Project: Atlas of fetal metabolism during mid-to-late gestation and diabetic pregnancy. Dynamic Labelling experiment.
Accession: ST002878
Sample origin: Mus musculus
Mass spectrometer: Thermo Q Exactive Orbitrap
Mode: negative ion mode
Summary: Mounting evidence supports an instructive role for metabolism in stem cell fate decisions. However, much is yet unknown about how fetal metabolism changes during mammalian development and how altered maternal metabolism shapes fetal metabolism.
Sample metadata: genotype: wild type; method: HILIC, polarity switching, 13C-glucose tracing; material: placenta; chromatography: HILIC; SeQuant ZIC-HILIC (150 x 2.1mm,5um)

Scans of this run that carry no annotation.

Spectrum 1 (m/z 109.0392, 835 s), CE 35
m/z 67.017 (100) 68.013 (93) 74.350 (93).

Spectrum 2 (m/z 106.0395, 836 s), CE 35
m/z 64.018 (7) 65.013 (15) 71.923 (2) 106.039 (100).

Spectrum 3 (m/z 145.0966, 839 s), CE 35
m/z 56.994 (9) 65.071 (1) 80.010 (1) 84.097 (1) 94.113 (2) 101.059 (4) 118.040 (10) 145.097 (100).

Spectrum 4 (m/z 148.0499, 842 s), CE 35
m/z 57.078 (66) 106.004 (81) 106.039 (100) 124.968 (69).

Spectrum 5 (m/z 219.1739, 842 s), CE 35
m/z 60.041 (1) 78.957 (2) 114.911 (1) 119.142 (1) 122.945 (1) 125.104 (1) 147.142 (1) 169.868 (1) 219.174 (100).

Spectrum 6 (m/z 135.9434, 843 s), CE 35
m/z 96.032 (3) 109.940 (100) 135.943 (62).

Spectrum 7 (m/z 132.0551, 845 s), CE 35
m/z 65.013 (12) 68.994 (7) 71.012 (15) 91.029 (20) 93.939 (6) 106.039 (10) 115.002 (22) 115.919 (100).

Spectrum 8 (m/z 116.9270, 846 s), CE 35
m/z 60.992 (1) 73.028 (2) 99.924 (21) 116.927 (100).

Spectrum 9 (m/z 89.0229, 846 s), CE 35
m/z 56.145 (6) 63.168 (5) 73.010 (9) 89.023 (100).

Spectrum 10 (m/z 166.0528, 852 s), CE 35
m/z 79.956 (37) 80.964 (3) 166.053 (100).

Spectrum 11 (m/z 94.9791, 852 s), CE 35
m/z 76.968 (100) 94.979 (55).

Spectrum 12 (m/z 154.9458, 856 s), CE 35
m/z 76.969 (1) 128.023 (1) 136.935 (1) 154.946 (100).

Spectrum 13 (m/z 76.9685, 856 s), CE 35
m/z 58.970 (1) 59.966 (1) 76.968 (100).

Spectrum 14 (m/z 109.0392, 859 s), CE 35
m/z 52.182 (63) 60.420 (71) 66.173 (73) 68.013 (100) 73.321 (78) 73.326 (69) 73.562 (70) 74.211 (79) 78.587 (72) 81.341 (73).

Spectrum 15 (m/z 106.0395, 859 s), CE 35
m/z 64.018 (9) 65.013 (13) 103.932 (2) 106.039 (100).

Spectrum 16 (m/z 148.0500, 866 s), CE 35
m/z 54.350 (71) 55.796 (65) 56.024 (58) 106.039 (100) 141.414 (84).

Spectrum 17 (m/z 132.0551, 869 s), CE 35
m/z 71.012 (8) 72.992 (7) 76.096 (6) 91.029 (6) 95.005 (5) 106.039 (10) 115.002 (19) 115.919 (100).

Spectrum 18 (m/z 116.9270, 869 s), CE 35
m/z 73.028 (2) 99.924 (21) 116.927 (100).

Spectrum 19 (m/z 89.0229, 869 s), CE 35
m/z 56.514 (5) 72.438 (5) 73.010 (12) 89.023 (100).

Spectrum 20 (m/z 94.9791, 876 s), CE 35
m/z 76.968 (100) 94.979 (52).

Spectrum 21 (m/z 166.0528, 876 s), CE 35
m/z 79.956 (36) 80.964 (3) 166.053 (100).

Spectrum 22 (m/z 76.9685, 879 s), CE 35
m/z 58.970 (1) 76.968 (100).

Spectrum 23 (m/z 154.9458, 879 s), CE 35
m/z 76.969 (2) 136.947 (1) 154.946 (100).

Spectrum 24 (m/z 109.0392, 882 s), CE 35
m/z 64.991 (69) 68.013 (100) 69.933 (80) 73.106 (70).

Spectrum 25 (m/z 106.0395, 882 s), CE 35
m/z 62.058 (1) 64.018 (8) 65.013 (16) 106.040 (100).

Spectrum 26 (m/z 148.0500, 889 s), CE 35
m/z 57.783 (82) 62.041 (86) 79.594 (100) 85.855 (81) 106.023 (89).

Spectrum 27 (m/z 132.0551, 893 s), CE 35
m/z 65.013 (9) 71.012 (7) 91.029 (10) 106.039 (14) 115.002 (19) 115.919 (100) 124.980 (6).

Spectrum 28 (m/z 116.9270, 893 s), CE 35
m/z 60.992 (1) 73.028 (3) 99.924 (21) 116.927 (100).

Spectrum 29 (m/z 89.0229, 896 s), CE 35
m/z 64.943 (5) 65.042 (5) 71.012 (5) 73.010 (7) 74.989 (6) 89.023 (100).

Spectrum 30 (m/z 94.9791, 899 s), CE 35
m/z 76.968 (100) 94.979 (53).
